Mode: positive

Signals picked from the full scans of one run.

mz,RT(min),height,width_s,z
303.881,2.52,3.0e0,3,-
149.060,2.55,1.4e1,4,-
103.054,2.55,1.2e1,3,-
213.038,2.56,6.1e0,3,-
435.171,2.57,6.1e0,5,-
186.956,2.58,3.0e1,8,-
111.978,2.59,9.7e0,4,-
137.058,2.60,3.3e1,3,-
102.089,2.60,7.2e0,5,-
434.162,2.60,2.0e1,6,-
112.958,2.60,8.3e0,4,-
112.020,2.60,6.1e0,6,-
100.508,2.61,7.1e0,12,-
111.021,2.63,2.0e1,8,-
114.971,2.63,1.2e1,4,-
145.960,2.63,6.1e0,5,-
369.999,2.66,2.3e1,3,-
201.126,2.66,3.0e0,2,-
147.050,2.66,2.0e0,4,-
158.142,2.66,2.0e0,2,-
112.012,2.66,8.1e0,7,-
385.104,2.67,6.1e0,3,-
195.922,2.67,5.1e0,4,-
127.965,2.67,2.0e0,7,-
115.966,2.68,8.1e0,10,-
139.970,2.69,6.1e0,2,-
149.964,2.69,4.1e0,5,-
227.001,2.70,2.0e0,3,-
492.136,2.71,2.3e1,3,-
404.152,2.71,2.0e1,3,-
131.060,2.72,3.0e0,2,-
124.953,2.73,3.0e0,5,-
186.960,2.74,2.4e1,5,-
443.184,2.74,2.0e0,4,-
128.951,2.75,3.2e1,4,-
156.964,2.75,8.1e0,4,-
145.933,2.76,1.1e1,3,-
154.989,2.76,1.0e1,4,-
159.961,2.76,8.1e0,8,-
120.084,2.77,5.1e0,6,-
111.970,2.77,4.6e0,4,-
142.957,2.78,6.1e0,3,-
140.962,2.78,3.0e0,5,-
259.043,2.79,1.5e1,3,-
112.018,2.79,9.1e0,8,-
117.935,2.80,8.1e0,5,-
158.004,2.82,1.6e1,4,-
115.965,2.82,1.0e1,5,-
114.975,2.83,1.1e1,4,-
200.999,2.84,5.1e0,5,-
158.006,2.86,1.7e1,5,-
132.102,2.86,9.1e0,3,-
131.964,2.88,5.1e0,3,-
111.021,2.88,2.0e1,5,-
189.123,2.88,1.2e1,3,-
130.006,2.89,7.1e0,6,-
231.175,2.90,2.0e1,3,-
114.969,2.90,1.2e1,5,-
156.965,2.91,9.1e0,3,-
452.829,2.91,2.0e0,3,-
115.965,2.92,9.1e0,3,-
335.115,2.93,2.0e1,3,-
135.103,2.93,3.0e1,3,-
193.927,2.93,5.1e0,4,-
348.085,2.93,3.0e0,2,-
268.988,2.93,2.0e0,5,-
102.013,2.94,4.8e0,4,-
116.974,2.94,4.1e0,3,-
157.091,2.95,6.1e0,5,-
102.092,2.97,7.1e0,16,-
158.001,2.98,1.4e1,5,-
139.020,2.99,5.1e0,8,-
129.967,2.99,4.1e0,7,-
155.981,2.99,4.1e0,3,-
186.961,3.00,3.1e1,10,-
124.949,3.00,2.0e0,4,-
146.062,3.01,4.1e0,4,-
111.022,3.02,2.2e1,11,-
239.150,3.03,1.0e1,4,-
100.509,3.03,7.1e0,9,-
169.973,3.03,6.1e0,6,-
156.982,3.04,8.1e0,6,-
131.072,3.04,1.1e1,5,-
330.031,3.04,2.0e0,6,-
282.237,3.06,2.0e0,4,-
102.016,3.09,1.0e1,5,-
151.956,3.09,3.0e0,4,-
229.158,3.14,3.3e1,4,-
158.003,3.14,1.5e1,11,-
111.976,3.14,9.1e0,6,-
115.964,3.14,9.1e0,9,-
102.027,3.14,5.1e0,4,-
139.957,3.14,4.7e0,3,-
144.984,3.15,3.0e0,4,-
201.014,3.16,5.1e0,6,-
530.234,3.16,2.0e0,5,-
110.018,3.17,1.1e1,5,-
171.992,3.17,9.1e0,5,-
243.132,3.17,2.0e0,5,-
195.067,3.19,2.0e0,5,-
448.206,3.21,1.7e1,2,-
190.084,3.21,7.1e0,4,-
127.039,3.21,3.0e0,3,-
483.043,3.22,3.6e1,3,-
353.083,3.23,2.4e1,4,-
376.179,3.23,6.1e0,4,-
112.018,3.24,1.1e1,4,-
599.152,3.24,6.1e0,4,-
100.506,3.25,8.1e0,4,-
157.090,3.25,3.0e0,4,-
102.013,3.27,7.7e0,6,-
149.959,3.29,6.6e0,4,-
208.935,3.29,3.0e0,5,-
110.018,3.31,8.1e0,9,-
117.931,3.31,6.1e0,3,-
325.110,3.31,5.1e0,4,-
111.021,3.32,2.6e1,10,-
159.968,3.32,9.1e0,6,-
169.981,3.34,9.1e0,4,-
100.509,3.36,8.1e0,5,-
156.968,3.36,8.1e0,10,-
112.017,3.37,1.2e1,3,-
599.156,3.37,2.8e1,5,-
464.189,3.37,1.2e1,3,-
524.751,3.37,4.1e0,2,-
599.167,3.38,2.8e1,4,-
114.966,3.38,1.1e1,5,-
111.986,3.41,1.3e1,4,-
117.935,3.41,7.1e0,3,-
201.023,3.41,4.1e0,4,-
111.524,3.42,4.1e0,4,-
102.015,3.43,5.6e0,5,-
137.974,3.44,5.1e0,4,-
147.046,3.45,2.7e1,5,-
100.510,3.45,1.0e1,5,-
348.058,3.46,6.1e0,5,-
139.997,3.47,4.1e0,5,-
208.945,3.47,3.0e0,3,-
171.999,3.48,8.1e0,7,-
126.957,3.48,3.0e0,7,-
116.069,3.48,2.0e0,4,-
611.172,3.50,2.9e1,3,-
114.969,3.50,1.0e1,7,-
111.983,3.51,1.7e1,6,-
159.970,3.51,9.1e0,5,-
199.990,3.51,5.1e0,3,-
139.020,3.52,7.1e0,3,-
177.060,3.53,2.0e0,3,-
142.962,3.53,3.0e0,5,-
100.088,3.53,2.0e0,3,-
117.970,3.55,3.0e0,5,-
143.958,3.56,9.1e0,8,-
377.179,3.58,5.1e0,5,-
474.254,3.59,3.0e0,5,-
613.150,3.59,3.5e1,3,-
634.068,3.59,3.4e1,2,-
627.144,3.59,2.0e0,5,-
1216.180,3.60,1.3e1,2,-
615.147,3.60,6.1e0,4,-
580.473,3.60,5.1e0,3,-
318.025,3.61,1.1e1,4,-
131.977,3.62,4.1e0,3,-
145.932,3.63,8.8e0,4,-
369.121,3.64,2.1e1,3,-
110.018,3.64,1.3e1,4,-
474.254,3.64,3.0e0,5,-
115.965,3.64,7.8e0,6,-
149.025,3.64,5.1e0,4,-
114.973,3.66,1.3e1,5,-
112.017,3.66,1.2e1,5,-
295.170,3.66,1.1e1,2,-
111.022,3.67,2.4e1,3,-
145.930,3.67,1.0e1,5,-
126.966,3.67,4.1e0,6,-
139.984,3.68,9.3e0,4,-
102.017,3.68,7.1e0,5,-
169.976,3.68,6.1e0,10,-
655.187,3.69,3.6e1,3,-
102.134,3.69,3.0e0,3,-
773.228,3.70,1.0e1,3,-
202.960,3.70,3.0e0,5,-
401.164,3.70,2.7e1,4,-
158.002,3.70,1.6e1,4,-
102.095,3.71,6.1e0,2,-
127.975,3.71,3.0e0,5,-
171.147,3.71,3.0e0,4,-
111.018,3.72,2.2e1,9,-
115.968,3.73,1.3e1,3,-
186.963,3.75,3.0e1,5,-
129.956,3.75,4.1e0,3,-
102.011,3.76,8.1e0,3,-
619.094,3.78,1.7e1,5,-
110.016,3.78,1.2e1,5,-
1741.446,3.79,2.5e1,4,1
675.081,3.79,2.1e1,3,-
318.038,3.79,1.9e1,4,-
925.137,3.79,1.5e1,2,-
678.067,3.80,1.3e1,3,-
1184.273,3.80,1.3e1,2,-
581.680,3.80,1.1e1,5,-
332.218,3.80,5.1e0,3,-
585.140,3.81,2.1e1,6,-
724.072,3.81,1.0e1,5,-
177.055,3.82,2.0e1,4,-
112.014,3.82,1.3e1,8,-
610.593,3.82,8.1e0,5,-
629.120,3.82,7.1e0,4,-
609.104,3.84,2.8e1,5,-
924.637,3.84,2.0e1,6,-
603.140,3.85,3.6e1,4,-
115.964,3.86,1.2e1,9,-
1146.318,3.87,3.0e1,3,-
599.607,3.87,1.8e1,4,-
330.557,3.87,1.3e1,3,-
445.117,3.87,8.0e0,3,-
186.959,3.88,2.9e1,4,-
422.159,3.88,2.4e1,3,-
618.064,3.89,3.4e1,3,-
177.053,3.91,8.1e0,4,-
710.064,3.92,6.1e0,3,-
1223.296,3.92,7.5e0,3,-
609.150,3.93,2.5e1,4,-
544.044,3.94,6.1e0,3,-
263.143,3.94,6.1e0,3,-
158.004,3.95,1.6e1,9,-
438.009,3.97,4.1e0,4,-
728.220,3.97,1.6e1,3,-
147.042,3.97,9.1e0,3,-
208.939,3.97,5.1e0,5,-
112.959,3.98,1.2e1,9,-
155.979,3.98,4.4e0,4,-
115.971,4.00,1.3e1,3,-
110.021,4.00,1.2e1,5,-
145.934,4.02,1.9e1,7,-
142.961,4.02,5.5e0,5,-
112.018,4.04,1.3e1,4,-
659.094,4.05,2.3e1,3,-
445.111,4.05,1.9e1,3,-
1693.446,4.06,3.1e1,2,-
330.549,4.06,2.7e1,3,-
1746.351,4.06,1.5e1,4,-
102.089,4.07,7.1e0,4,-
434.022,4.08,3.2e1,3,-
728.216,4.08,2.4e1,2,-
293.064,4.08,2.1e1,2,-
613.159,4.08,1.9e1,2,-
182.990,4.09,1.1e1,6,-
265.016,4.11,4.1e0,5,-
151.040,4.12,1.1e1,3,-
169.053,4.12,6.8e0,3,-
115.966,4.12,6.1e0,5,-
186.957,4.13,2.8e1,13,-
159.105,4.14,2.1e1,3,-
112.017,4.14,1.6e1,6,-
445.116,4.14,9.5e0,3,-
158.005,4.14,1.6e1,2,-
610.262,4.15,1.0e1,5,-
171.993,4.15,1.0e1,6,-
619.571,4.15,8.1e0,4,-
330.553,4.16,2.9e1,3,-
593.116,4.16,2.7e1,4,-
591.609,4.16,1.6e1,3,-
564.414,4.16,6.1e0,4,-
156.961,4.17,5.1e0,6,-
153.133,4.19,4.1e0,4,-
130.011,4.22,7.1e0,8,-
611.161,4.23,2.7e1,11,-
112.967,4.24,8.1e0,6,-
158.001,4.25,1.4e1,5,-
237.191,4.26,3.4e1,3,-
594.139,4.27,1.4e1,5,-
533.161,4.28,6.1e0,3,-
317.070,4.29,1.6e1,4,-
618.139,4.29,1.3e1,4,-
127.971,4.29,3.0e0,5,-
287.054,4.31,1.7e1,2,-
112.013,4.33,1.9e1,10,-
182.983,4.35,9.6e0,6,-
100.016,4.35,3.0e0,9,-
580.166,4.36,3.7e1,4,-
105.035,4.37,2.6e1,2,-
110.021,4.37,1.3e1,8,-
197.080,4.38,2.7e1,3,-
567.149,4.38,8.1e0,3,-
202.100,4.38,8.1e0,6,-
154.989,4.39,1.4e1,4,-
760.809,4.39,1.1e1,4,-
784.203,4.40,7.1e0,4,-
612.160,4.40,6.1e0,3,-
149.025,4.40,4.1e0,8,-
664.074,4.41,3.1e1,4,-
225.148,4.41,8.9e0,3,-
655.189,4.41,2.5e1,2,-
665.086,4.41,1.9e1,4,-
112.019,4.41,1.5e1,6,-
177.057,4.42,1.5e1,3,-
809.213,4.42,1.3e1,4,-
341.054,4.42,4.1e0,5,-
647.166,4.43,2.5e1,3,-
559.053,4.43,1.3e1,4,-
422.070,4.43,1.1e1,3,-
117.941,4.44,5.1e0,4,-
819.213,4.46,1.2e1,2,-
804.451,4.47,8.1e0,2,-
111.517,4.47,6.1e0,6,-
140.958,4.47,5.1e0,5,-
596.178,4.48,1.5e1,3,-
100.011,4.48,6.1e0,3,-
169.009,4.49,2.0e0,3,-
154.998,4.51,1.3e1,3,-
715.143,4.52,2.2e1,4,1
149.959,4.52,3.3e0,4,-
479.217,4.52,3.0e0,4,-
596.166,4.53,2.2e1,6,-
159.963,4.53,1.2e1,10,-
851.242,4.54,1.2e1,4,-
102.013,4.54,8.0e0,4,-
171.148,4.54,3.0e0,4,-
158.005,4.55,1.6e1,3,-
143.972,4.55,5.1e0,2,-
113.018,4.55,5.1e0,5,-
117.966,4.55,4.1e0,3,-
700.871,4.55,2.0e0,5,-
612.162,4.56,6.1e0,6,-
149.953,4.56,6.1e0,6,-
390.092,4.56,3.0e0,4,-
758.207,4.57,3.6e1,3,-
145.932,4.57,1.4e1,3,-
186.962,4.58,3.4e1,5,-
143.955,4.58,8.1e0,6,-
186.957,4.59,3.3e1,7,-
111.981,4.59,1.8e1,8,-
112.961,4.59,1.5e1,7,-
594.144,4.59,6.1e0,3,-
117.939,4.60,1.6e1,4,-
139.963,4.60,4.1e0,3,-
158.001,4.61,1.6e1,2,-
114.972,4.61,1.4e1,13,-
176.970,4.61,2.0e0,5,-
130.009,4.62,9.1e0,3,-
182.975,4.63,1.0e1,5,-
554.227,4.63,2.0e1,3,-
568.259,4.63,4.1e0,5,-
112.020,4.64,1.8e1,5,-
153.015,4.65,4.4e0,6,-
312.124,4.66,2.5e1,3,-
117.935,4.66,5.1e0,6,-
522.193,4.67,8.1e0,4,-
287.129,4.69,1.0e1,2,-
113.015,4.69,4.1e0,6,-
577.157,4.70,2.8e1,8,-
176.971,4.70,3.0e0,3,-
584.265,4.71,6.1e0,4,-
117.950,4.73,1.2e1,3,-
655.188,4.74,3.2e1,3,-
112.514,4.74,3.0e0,4,-
110.017,4.75,1.9e1,6,-
169.985,4.75,1.4e1,5,-
111.986,4.75,1.4e1,3,-
271.060,4.76,1.8e1,4,-
112.016,4.77,2.3e1,16,-
111.526,4.77,4.1e0,3,-
111.511,4.77,3.0e0,6,-
112.958,4.79,7.1e0,5,-
182.977,4.79,1.1e1,4,-
171.990,4.79,7.1e0,5,-
186.958,4.80,3.2e1,8,-
169.979,4.83,1.5e1,6,-
159.957,4.85,1.0e1,7,-
1541.449,4.85,9.1e0,4,-
1625.350,4.85,6.1e0,4,-
126.962,4.85,4.1e0,4,-
171.994,4.85,9.1e0,4,-
131.971,4.85,7.1e0,2,-
596.191,4.85,5.1e0,3,-
777.260,4.85,4.1e0,4,-
1594.342,4.86,2.3e1,4,-
1566.346,4.86,1.5e1,3,-
414.066,4.86,1.4e1,3,-
809.619,4.87,1.4e1,2,-
798.143,4.87,1.2e1,4,-
413.554,4.87,5.5e0,4,-
793.184,4.88,2.6e1,4,-
648.089,4.88,1.8e1,5,-
412.570,4.88,6.1e0,4,-
871.119,4.89,3.0e0,6,-
102.018,4.90,4.6e0,3,-
114.972,4.90,7.4e0,7,-
117.934,4.91,5.1e0,7,-
111.986,4.92,1.9e1,7,-
207.070,4.94,3.0e1,3,-
170.972,4.95,3.0e0,6,-
143.963,4.96,1.3e1,6,-
139.025,4.96,4.1e0,3,-
595.167,4.96,2.2e1,5,-
158.002,4.96,1.3e1,4,-
112.960,4.96,1.2e1,3,-
102.096,4.96,8.0e0,5,-
859.234,4.96,3.0e0,3,-
110.017,4.97,1.6e1,5,-
